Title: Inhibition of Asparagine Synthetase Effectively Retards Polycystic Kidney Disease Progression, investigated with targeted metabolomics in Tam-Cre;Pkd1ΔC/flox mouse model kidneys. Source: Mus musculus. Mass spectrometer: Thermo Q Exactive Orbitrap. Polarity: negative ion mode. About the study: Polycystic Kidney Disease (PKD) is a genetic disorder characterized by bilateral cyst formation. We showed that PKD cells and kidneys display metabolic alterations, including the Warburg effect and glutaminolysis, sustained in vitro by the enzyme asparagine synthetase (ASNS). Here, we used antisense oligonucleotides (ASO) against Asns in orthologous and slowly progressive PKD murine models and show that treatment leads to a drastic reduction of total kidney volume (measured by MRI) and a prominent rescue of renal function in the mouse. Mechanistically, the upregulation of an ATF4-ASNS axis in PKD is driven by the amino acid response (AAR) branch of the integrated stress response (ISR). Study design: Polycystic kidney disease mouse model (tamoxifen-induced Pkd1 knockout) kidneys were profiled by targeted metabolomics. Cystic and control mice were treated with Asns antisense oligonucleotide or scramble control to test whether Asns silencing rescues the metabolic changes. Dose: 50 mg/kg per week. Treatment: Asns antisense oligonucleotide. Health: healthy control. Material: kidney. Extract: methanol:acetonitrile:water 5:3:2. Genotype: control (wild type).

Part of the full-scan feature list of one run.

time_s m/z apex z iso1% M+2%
167 429.213 6.5e5 1 29 -
167 753.625 6.0e5 1 57 -
167 765.507 4.7e5 - - -
167 375.221 3.6e5 - - -
167 783.520 3.3e5 1 32 -
167 67.726 2.7e5 - - -
167 134.866 2.6e5 - - -
167 912.569 2.5e5 1 35 -
167 315.210 2.2e5 - - -
167 340.203 2.1e5 - - -
167 476.278 1.9e5 - - -
167 97.328 1.7e5 - - -
167 659.544 1.6e5 - - -
167 559.473 1.6e5 - - -
167 585.438 1.4e5 - - -
167 687.505 1.3e5 - - -
167 713.494 1.2e5 - - -
167 808.514 1.1e5 - - -
167 787.532 1.0e5 - - -
167 69.808 8.1e4 - - -
167 745.481 7.8e4 - - -
167 557.458 7.2e4 - - -
167 89.024 2.9e5 - - -
167 229.072 7.9e4 - - -
167 369.267 6.6e4 - - -
167 169.051 6.4e4 - - -
168 313.079 1.4e5 - - -
168 83.025 5.1e5 - - -
168 136.863 1.6e5 - - -
168 266.151 1.0e5 - - -
168 355.264 9.7e4 - - -
168 481.302 8.4e4 - - -
168 223.028 1.4e5 - - -
168 391.289 8.9e4 - - -
168 123.902 8.7e4 - - -
168 807.500 7.2e4 - - -
168 239.060 3.8e5 - - -
168 389.296 3.5e5 - - -
168 389.288 1.3e5 - - -
168 715.610 1.1e5 1 53 -
168 415.306 8.6e4 - - -
168 240.059 7.8e4 - - -
168 445.336 7.5e4 - - -
169 97.328 1.8e5 - - -
169 140.986 1.2e5 - - -
169 389.335 1.1e5 - - -
169 865.579 9.5e4 - - -
169 330.292 8.3e4 - - -
169 227.015 7.2e4 - - -
169 221.082 6.3e4 - - -
169 299.259 3.9e5 - - -
169 339.327 2.4e5 1 34 -
169 766.511 2.3e5 1 33 -
169 854.592 1.8e5 - - -
169 375.279 1.2e5 - - -
169 127.001 1.1e5 - - -
169 229.108 1.0e5 - - -
169 82.834 9.4e4 - - -
169 586.532 8.4e4 - - -
169 240.077 7.6e4 - - -
169 143.035 7.4e4 - - -
169 580.360 7.4e4 - - -
169 737.495 7.1e4 - - -
169 201.113 8.7e4 - - -
170 509.261 8.0e4 - - -
170 771.518 5.4e5 1 45 -
170 121.030 1.6e5 - - -
170 178.067 6.6e4 - - -
170 136.863 1.6e5 - - -
170 903.524 1.0e5 - - -
170 75.009 9.6e4 - - -
170 539.326 8.6e4 - - -
170 469.283 7.4e4 - - -
171 375.276 3.3e5 1 23 -
171 365.247 3.2e5 1 28 33
171 433.333 1.1e5 - - -
171 136.965 7.2e4 - - -
171 547.422 1.2e5 - - -
171 325.079 1.1e5 - - -
171 866.591 9.3e4 - - -
171 98.025 8.4e4 - - -
171 378.302 7.2e4 - - -
171 609.528 2.2e5 - - -
171 97.328 2.0e5 - - -
171 715.610 1.9e5 1 61 -
171 136.863 1.9e5 - - -
171 389.331 1.8e5 - - -
171 403.289 1.7e5 - - -
171 112.988 1.3e5 - - -
171 805.579 1.2e5 - - -
171 803.564 1.2e5 - - -
171 612.386 1.0e5 - - -
171 327.180 9.8e4 - - -
171 103.040 9.1e4 - - -
171 865.579 8.9e4 - - -
171 724.988 8.3e4 - - -
171 736.492 8.2e4 - - -
171 185.046 8.1e4 - - -
171 245.067 7.8e4 - - -
171 913.574 7.6e4 - - -
171 900.505 7.2e4 - - -
171 838.561 7.1e4 - - -
172 809.518 2.6e5 - - -
172 404.328 8.2e4 - - -
172 337.205 2.1e5 - - -
172 132.868 6.3e5 - - -
172 635.544 3.4e5 1 38 -
172 161.046 1.0e5 - - -
172 365.343 1.0e5 - - -
172 221.082 9.9e4 - - -
172 134.047 9.1e4 - - -
173 97.328 1.7e5 - - -
173 328.232 9.2e4 - - -
173 878.591 8.3e4 - - -
173 271.228 8.2e4 - - -
173 870.617 7.7e4 - - -
173 761.581 7.4e4 - - -
173 678.552 6.3e4 - - -
173 804.576 3.0e5 - - -
173 327.254 1.2e5 - - -
173 369.259 1.2e5 - - -
173 837.541 1.0e5 - - -
173 521.387 8.4e4 - - -
173 875.493 7.4e4 - - -
173 820.598 6.5e4 - - -
173 299.150 6.5e4 - - -
173 83.025 6.6e5 - - -
173 141.017 3.5e5 - - -
173 136.863 1.6e5 - - -
173 415.307 1.6e5 - - -
173 171.066 7.8e4 - - -
174 155.002 4.4e5 - - -
174 485.348 1.9e5 - - -
174 551.363 8.7e4 - - -
174 526.294 6.7e4 - - -
174 595.371 6.7e4 - - -
174 453.395 9.2e4 - - -
174 213.077 1.1e5 - - -
174 687.578 8.8e4 - - -
174 741.527 7.2e4 - - -
174 99.926 3.6e5 - - -
174 97.328 1.8e5 - - -
174 569.329 1.1e5 - - -
174 249.153 7.0e4 - - -
174 240.081 6.4e4 - - -
174 829.580 6.2e4 - - -
175 213.150 8.1e4 - - -
175 743.523 7.6e4 - - -
175 381.337 1.6e5 - - -
175 509.261 7.4e4 - - -
175 173.046 6.0e5 - - -
175 389.292 5.0e5 - - -
175 597.529 4.4e5 1 44 -
175 593.373 4.4e5 - - -
175 868.607 3.9e5 1 42 -
175 429.214 3.8e5 1 23 -
175 830.592 3.3e5 - - -
175 171.103 2.0e5 - - -
175 740.524 1.9e5 - - -
175 821.534 1.8e5 - - -
175 876.506 1.7e5 - - -
175 464.315 1.7e5 1 43 -
175 116.938 1.5e5 - - -
175 136.863 1.4e5 - - -
175 375.310 1.2e5 - - -
175 375.278 1.2e5 - - -
175 784.522 1.2e5 - - -
175 892.607 1.1e5 1 63 -
175 366.221 1.0e5 - - -
175 695.466 9.6e4 - - -
175 521.397 9.3e4 - - -
175 461.349 9.1e4 - - -
175 792.531 8.7e4 1 73 -
175 723.497 8.1e4 - - -
175 618.484 7.8e4 - - -
175 614.563 7.6e4 - - -
175 719.466 7.4e4 - - -
175 654.461 7.1e4 - - -
175 287.994 7.1e4 - - -
175 116.944 7.0e4 - - -
175 353.200 7.0e4 - - -
175 84.724 6.8e4 - - -
175 779.523 6.4e4 - - -
175 93.824 6.3e4 - - -
175 389.296 3.8e5 - - -
175 783.499 1.6e5 - - -
175 874.491 1.3e5 - - -
175 117.019 1.1e5 - - -
175 487.268 1.1e5 - - -
175 794.547 9.5e4 - - -
175 820.563 8.6e4 - - -
175 855.595 8.3e4 - - -
175 761.581 7.6e4 - - -
175 241.108 7.3e4 - - -
175 116.942 6.4e4 - - -
176 641.591 2.0e5 1 66 -
176 257.103 1.2e5 - - -
176 846.615 1.1e5 - - -
176 926.522 1.1e5 - - -
176 459.351 1.0e5 - - -
